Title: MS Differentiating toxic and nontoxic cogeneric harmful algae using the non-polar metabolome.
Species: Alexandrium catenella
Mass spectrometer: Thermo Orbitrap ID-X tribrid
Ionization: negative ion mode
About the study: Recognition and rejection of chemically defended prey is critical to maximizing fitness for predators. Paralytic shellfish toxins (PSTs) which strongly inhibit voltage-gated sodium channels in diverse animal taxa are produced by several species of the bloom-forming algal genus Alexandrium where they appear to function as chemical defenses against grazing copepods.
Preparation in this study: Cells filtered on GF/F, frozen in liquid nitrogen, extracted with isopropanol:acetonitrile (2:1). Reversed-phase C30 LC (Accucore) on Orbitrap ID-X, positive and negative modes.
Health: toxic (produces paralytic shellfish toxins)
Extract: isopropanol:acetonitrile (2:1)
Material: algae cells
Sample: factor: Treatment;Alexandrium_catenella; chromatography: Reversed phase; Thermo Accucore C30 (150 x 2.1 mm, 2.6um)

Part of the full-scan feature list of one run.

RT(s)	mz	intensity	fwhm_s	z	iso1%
146	869.575	2.4e5	4	1	58
146	748.485	1.8e5	3	-	-
146	473.328	1.8e5	3	-	-
146	893.583	1.6e5	16	-	-
146	874.518	1.3e5	3	-	-
146	713.402	1.1e5	4	-	-
146	671.391	9.7e4	12	-	-
147	618.364	4.4e5	3	1	38
147	1297.623	2.8e5	3	1	84
147	883.591	2.8e5	3	1	52
147	1251.825	2.6e5	3	1	88
147	827.517	2.4e5	4	1	45
147	973.517	2.3e5	3	-	-
147	655.159	2.0e5	3	-	-
147	744.423	1.8e5	2	-	-
147	455.014	1.7e5	8	-	-
147	937.608	1.5e5	6	1	60
147	592.425	1.5e5	3	-	-
147	226.995	9.9e4	9	-	-
147	746.543	9.3e4	3	-	-
147	515.016	9.2e4	8	-	-
147	853.543	9.1e4	5	-	-
147	746.470	4.3e5	3	1	46
147	811.505	4.2e5	3	-	-
147	438.267	3.2e5	4	-	-
147	972.583	3.2e5	3	1	53
147	810.574	2.0e5	2	-	-
147	621.377	2.0e5	3	-	-
147	975.582	1.8e5	3	1	68
147	332.998	1.4e5	8	-	-
147	665.355	1.3e5	7	-	-
147	428.270	1.3e5	7	-	-
147	323.013	1.3e5	27	-	-
147	475.358	1.2e5	3	-	-
147	1008.606	1.1e5	6	-	-
147	826.532	1.0e5	8	-	-
147	519.027	1.0e5	8	-	-
147	1095.154	9.9e4	2	-	-
147	250.995	9.3e4	16	-	-
147	505.011	9.1e4	7	-	-
148	403.267	4.1e5	4	1	34
148	970.627	3.6e5	3	1	55
148	1022.575	3.5e5	3	1	43
148	892.580	3.2e5	13	-	-
148	1728.035	3.2e5	6	1	35
148	710.425	3.1e5	3	1	53
148	867.559	2.0e5	4	-	-
148	755.381	1.9e5	3	-	-
148	1071.550	1.9e5	3	1	64
148	341.004	1.8e5	9	-	-
148	449.270	1.5e5	2	-	-
148	1054.524	1.2e5	3	-	-
148	423.007	1.2e5	11	-	-
148	437.023	1.2e5	7	-	-
148	402.271	1.2e5	2	-	-
148	569.022	1.0e5	7	-	-
148	877.499	3.7e5	8	1	47
148	665.406	2.1e5	8	1	60
148	381.280	1.8e5	4	-	-
148	910.569	1.8e5	3	1	36
148	441.203	1.6e5	2	-	-
148	259.002	1.5e5	8	-	-
148	868.522	1.4e5	3	1	71
148	899.584	1.0e5	2	-	-
148	204.989	1.0e5	12	-	-
148	900.585	9.6e4	2	-	-
148	465.018	9.1e4	9	-	-
149	905.579	4.0e5	3	1	66
149	1365.976	2.2e5	14	-	-
149	695.453	2.2e5	3	-	-
149	929.360	1.8e5	3	1	79
149	683.416	1.4e5	8	-	-
149	351.008	1.0e5	6	-	-
149	930.574	2.4e5	4	1	54
149	485.349	2.0e5	4	-	-
149	345.104	1.8e5	11	-	-
149	1135.570	1.7e5	3	1	67
149	659.391	1.6e5	7	-	-
149	804.527	1.1e5	2	-	-
149	1566.967	9.1e4	8	-	-
150	830.543	4.2e5	4	1	53
150	595.421	4.1e5	5	1	46
150	789.493	2.8e5	3	1	50
150	757.420	2.7e5	6	-	-
150	808.477	2.6e5	4	1	58
150	1665.958	1.9e5	11	-	-
150	936.606	1.9e5	4	-	-
150	469.030	1.1e5	7	-	-
150	524.278	1.0e5	3	-	-
150	501.036	9.2e4	13	-	-
150	742.444	3.0e5	3	1	52
150	657.354	3.0e5	3	-	-
150	373.010	1.4e5	13	-	-
150	872.575	1.3e5	6	-	-
150	391.001	1.1e5	13	-	-
150	387.026	1.1e5	7	-	-
150	358.994	1.1e5	7	-	-
150	308.998	1.1e5	9	-	-
150	913.601	9.9e4	4	-	-
150	419.032	9.4e4	7	-	-
151	912.561	5.7e5	4	-	-
151	781.420	5.5e5	3	1	37
151	857.506	2.7e5	4	-	-
151	311.259	1.7e5	7	-	-
151	657.375	1.6e5	7	1	66
151	513.381	1.4e5	3	-	-
151	744.454	1.3e5	4	1	44
151	1113.926	1.0e5	7	-	-
151	659.351	9.4e4	2	-	-
152	815.508	4.2e5	4	1	53
152	683.369	1.9e5	5	-	-
152	1109.170	1.7e5	3	-	-
152	995.193	1.5e5	4	-	-
152	355.019	1.4e5	8	-	-
152	241.011	1.2e5	8	-	-
152	819.503	1.2e5	10	-	-
152	819.491	1.0e5	4	1	56
152	326.988	9.8e4	11	-	-
152	1366.980	8.9e4	8	-	-
152	865.509	3.9e5	4	1	64
152	709.393	3.6e5	3	1	50
152	327.290	3.3e5	3	1	34
152	299.099	2.9e5	12	-	-
152	521.328	1.4e5	4	-	-
152	840.442	1.4e5	3	-	-
152	291.008	1.3e5	8	-	-
153	772.454	4.1e5	4	1	54
153	855.595	2.0e5	3	1	51
153	471.312	1.6e5	3	-	-
153	847.594	1.5e5	4	1	64
153	1137.586	1.5e5	4	1	69
153	488.266	1.3e5	3	-	-
153	909.520	1.0e5	4	-	-
153	841.580	9.9e4	8	-	-
153	655.442	2.9e5	3	1	49
153	655.396	2.9e5	3	1	28
153	876.548	1.5e5	2	-	-
153	874.569	1.4e5	5	-	-
153	693.412	1.4e5	4	-	-
153	971.503	1.3e5	5	1	72
153	351.186	1.0e5	3	-	-
154	499.365	4.8e5	4	1	30
154	327.254	2.3e5	3	-	-
154	961.518	2.1e5	3	1	48
154	666.495	1.7e5	6	-	-
154	643.406	1.1e5	3	-	-
154	836.590	3.4e5	4	1	64
154	684.451	1.8e5	3	-	-
154	703.443	1.7e5	9	1	52
154	839.564	1.6e5	7	-	-
154	721.454	1.6e5	6	-	-
154	896.554	1.5e5	2	-	-
154	705.458	1.4e5	6	-	-
154	837.456	1.2e5	3	-	-
154	881.575	1.1e5	9	-	-
154	929.505	1.0e5	2	-	-
154	525.381	9.7e4	7	-	-
154	613.385	9.0e4	11	-	-
155	829.475	2.9e5	4	-	-
155	675.424	2.7e5	3	1	35
155	889.584	2.1e5	3	1	40
155	941.556	1.8e5	3	-	-
155	709.432	1.7e5	4	-	-
155	772.558	1.7e5	3	1	78
155	964.929	1.6e5	3	-	-
155	999.514	1.6e5	4	1	45
155	982.218	1.4e5	3	-	-
155	687.393	1.2e5	3	-	-
155	795.436	1.1e5	4	-	-
155	990.418	1.1e5	3	-	-
155	983.234	9.6e4	2	-	-
155	990.507	5.5e5	3	1	48
155	783.457	5.2e5	2	1	24
155	655.421	5.2e5	3	1	42
155	641.380	4.4e5	3	1	45
155	685.407	4.0e5	4	1	48
155	829.532	3.3e5	3	-	-
155	574.414	2.5e5	3	-	-
155	173.436	1.8e5	6	-	-
155	671.328	1.6e5	3	-	-
155	584.359	1.6e5	3	-	-
155	1740.041	1.6e5	2	1	108
155	967.569	1.5e5	3	-	-
155	761.467	1.5e5	10	-	-
155	911.585	1.4e5	4	-	-
155	653.381	1.4e5	4	-	-
155	685.434	1.3e5	5	-	-
155	1765.952	1.3e5	4	-	-
155	639.447	1.2e5	6	-	-
155	853.580	1.2e5	4	-	-
155	882.559	1.0e5	4	-	-
155	405.071	9.3e4	11	-	-
156	679.383	5.2e5	4	1	36
156	881.509	3.9e5	7	-	-
156	508.365	3.8e5	6	-	-
156	927.495	2.7e5	4	-	-
156	681.458	1.6e5	8	1	32
156	299.259	1.4e5	6	-	-
156	1092.581	1.3e5	4	-	-
156	767.511	1.3e5	4	-	-
